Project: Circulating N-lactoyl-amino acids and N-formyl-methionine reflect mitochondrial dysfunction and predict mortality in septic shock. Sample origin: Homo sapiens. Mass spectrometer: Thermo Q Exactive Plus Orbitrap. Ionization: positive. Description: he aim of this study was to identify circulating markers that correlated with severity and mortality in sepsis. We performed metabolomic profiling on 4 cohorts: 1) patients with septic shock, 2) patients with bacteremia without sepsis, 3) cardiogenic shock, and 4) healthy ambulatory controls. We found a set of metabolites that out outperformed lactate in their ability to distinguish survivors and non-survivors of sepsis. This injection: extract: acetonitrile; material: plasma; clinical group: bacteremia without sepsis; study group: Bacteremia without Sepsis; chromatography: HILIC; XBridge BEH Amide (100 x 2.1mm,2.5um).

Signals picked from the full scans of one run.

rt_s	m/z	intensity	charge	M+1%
268	324.080	2.2e5	-	-
268	174.076	1.9e5	-	-
268	196.058	1.7e5	-	-
268	132.152	1.6e5	-	-
268	203.081	1.4e5	-	-
268	194.079	9.8e4	-	-
268	560.130	9.2e4	-	-
268	442.135	9.0e4	-	-
268	171.113	9.0e4	-	-
268	218.092	9.0e4	-	-
268	175.087	6.7e4	-	-
268	248.043	5.6e4	-	-
270	122.081	1.0e6	-	-
270	241.105	7.1e5	-	-
270	206.040	6.2e5	-	-
270	129.102	5.8e5	-	-
270	162.076	4.9e5	-	-
270	102.091	4.6e5	-	-
270	162.112	3.4e5	-	-
270	138.055	3.3e5	-	-
270	104.992	3.0e5	-	-
270	186.112	1.9e5	-	-
270	255.134	1.8e5	-	-
270	295.086	1.5e5	-	-
270	126.055	1.4e5	-	-
270	192.123	1.3e5	-	-
270	157.072	1.3e5	-	-
270	137.071	1.1e5	-	-
270	362.151	9.5e4	-	-
270	98.071	8.6e4	-	-
270	386.124	8.0e4	-	-
270	130.097	7.8e4	-	-
270	183.102	6.5e4	-	-
270	351.176	5.7e4	-	-
271	204.087	1.2e6	1	7
271	538.149	1.1e6	1	28
271	492.143	1.1e6	1	25
271	222.097	6.7e5	1	8
271	128.071	5.6e5	-	-
271	186.076	4.3e5	-	-
271	277.116	4.0e5	-	-
271	184.058	3.7e5	-	-
271	277.176	3.2e5	-	-
271	359.124	3.0e5	-	-
271	347.095	2.4e5	-	-
271	230.139	2.3e5	-	-
271	430.161	2.2e5	-	-
271	229.155	2.0e5	-	-
271	192.102	1.9e5	-	-
271	465.169	1.6e5	-	-
271	321.078	1.4e5	-	-
271	293.090	1.1e5	-	-
271	237.123	1.1e5	-	-
271	96.044	6.6e4	-	-
272	114.055	1.0e6	-	-
272	132.066	7.1e5	-	-
272	550.183	5.6e5	1	22
272	215.064	3.5e5	-	-
272	87.063	3.5e5	-	-
272	295.132	3.4e5	-	-
272	154.047	3.2e5	-	-
272	216.171	2.8e5	-	-
272	190.107	2.6e5	-	-
272	279.031	2.4e5	-	-
272	148.114	2.2e5	-	-
272	572.165	2.1e5	-	-
272	187.058	2.0e5	-	-
272	121.040	1.7e5	-	-
272	72.044	8.5e4	-	-
272	170.118	8.2e4	-	-
272	245.113	8.2e4	-	-
272	104.688	7.6e4	-	-
272	289.071	6.7e4	-	-
272	112.076	6.0e4	-	-
273	85.028	7.3e5	-	-
273	217.118	6.7e5	1	13
273	245.186	4.6e5	-	-
273	348.238	4.2e5	-	-
273	162.014	3.6e5	-	-
273	239.100	3.3e5	-	-
273	371.148	3.0e5	-	-
273	188.035	2.9e5	-	-
273	180.099	2.7e5	-	-
273	365.055	2.4e5	-	-
273	585.270	1.7e5	1	34
273	74.024	1.6e5	-	-
273	243.139	1.5e5	-	-
273	219.136	1.5e5	-	-
273	159.065	1.3e5	-	-
273	189.123	1.1e5	-	-
273	220.151	9.1e4	-	-
273	477.034	8.5e4	-	-
273	263.054	8.3e4	-	-
273	147.117	7.6e4	-	-
273	359.108	6.0e4	-	-
274	148.043	1.3e6	-	-
274	157.061	9.6e5	-	-
274	151.058	8.7e5	-	-
274	262.069	8.5e5	-	-
274	105.104	6.8e5	-	-
274	200.128	6.6e5	-	-
274	302.196	6.4e5	-	-
274	102.037	4.5e5	-	-
274	151.055	4.2e5	-	-
274	134.031	3.1e5	-	-
274	508.138	3.1e5	-	-
274	240.120	2.6e5	-	-
274	166.053	2.5e5	-	-
274	105.001	1.6e5	-	-
274	74.060	1.4e5	-	-
274	105.037	1.2e5	-	-
274	302.067	9.8e4	-	-
274	115.021	7.9e4	-	-
274	172.072	7.2e4	-	-
274	146.980	7.0e4	-	-
275	306.002	8.5e5	1	12
275	433.071	7.0e5	1	15
275	196.985	5.1e5	-	-
275	350.121	3.6e5	-	-
275	190.009	3.5e5	-	-
275	165.014	3.2e5	-	-
275	284.020	2.8e5	-	-
275	195.113	2.1e5	-	-
275	560.140	2.1e5	-	-
275	356.141	1.5e5	-	-
275	321.976	1.2e5	-	-
277	193.008	6.3e5	-	-
277	361.233	6.0e5	-	-
277	301.212	3.4e5	-	-
277	420.222	1.0e5	-	-
278	273.121	5.4e5	-	-
278	248.199	2.8e5	-	-
278	275.197	2.7e5	-	-
279	299.137	5.8e5	-	-
279	71.798	2.5e5	-	-
279	71.073	1.8e5	-	-
280	430.291	1.4e6	-	-
280	378.259	1.3e6	-	-
280	325.152	8.4e5	-	-
280	262.178	7.7e5	-	-
280	328.139	3.6e5	-	-
281	118.129	6.4e5	-	-
281	334.159	2.4e5	-	-
281	128.953	1.8e5	-	-
283	152.068	5.1e5	-	-
283	144.123	4.6e5	-	-
283	144.129	2.7e5	-	-
283	82.065	1.9e5	-	-
284	144.118	5.0e5	-	-
284	144.088	4.9e5	-	-
284	144.162	4.8e5	-	-
284	143.163	3.8e5	-	-
284	110.071	1.8e5	-	-
285	118.083	1.3e6	-	-
285	178.086	1.3e6	-	-
285	203.150	1.1e6	-	-
285	95.049	1.0e6	-	-
285	244.079	5.1e5	-	-
285	145.050	3.6e5	-	-
285	258.109	2.4e5	-	-
285	118.123	2.1e5	-	-
285	200.128	1.9e5	-	-
285	118.789	1.7e5	-	-
286	118.066	1.1e6	-	-
286	228.010	9.3e5	-	-
286	433.032	7.2e5	-	-
286	177.134	6.1e5	-	-
286	427.023	5.4e5	-	-
286	799.110	5.1e5	1	30
286	107.049	4.4e5	-	-
286	103.054	4.1e5	-	-
286	277.212	3.2e5	-	-
286	206.028	2.6e5	-	-
286	148.114	2.0e5	-	-
286	350.120	1.8e5	-	-
286	612.139	1.7e5	-	-
286	137.073	1.7e5	-	-
286	449.005	1.6e5	-	-
286	117.390	1.2e5	-	-
286	188.070	1.1e5	-	-
286	185.004	1.1e5	-	-
287	226.045	8.7e5	1	9
287	121.065	8.7e5	-	-
287	183.078	7.4e5	-	-
287	134.118	5.2e5	-	-
287	363.155	4.8e5	-	-
287	137.060	3.5e5	-	-
287	223.108	2.2e5	-	-
287	243.984	1.9e5	-	-
287	392.112	1.8e5	-	-
287	205.097	1.7e5	-	-
287	616.069	1.6e5	-	-
287	109.065	1.5e5	-	-
287	201.160	1.3e5	-	-
288	118.065	1.1e6	-	-
288	255.134	8.5e5	-	-
288	286.128	8.0e5	1	14
288	281.150	7.4e5	-	-
288	246.095	6.1e5	-	-
288	224.113	4.5e5	-	-
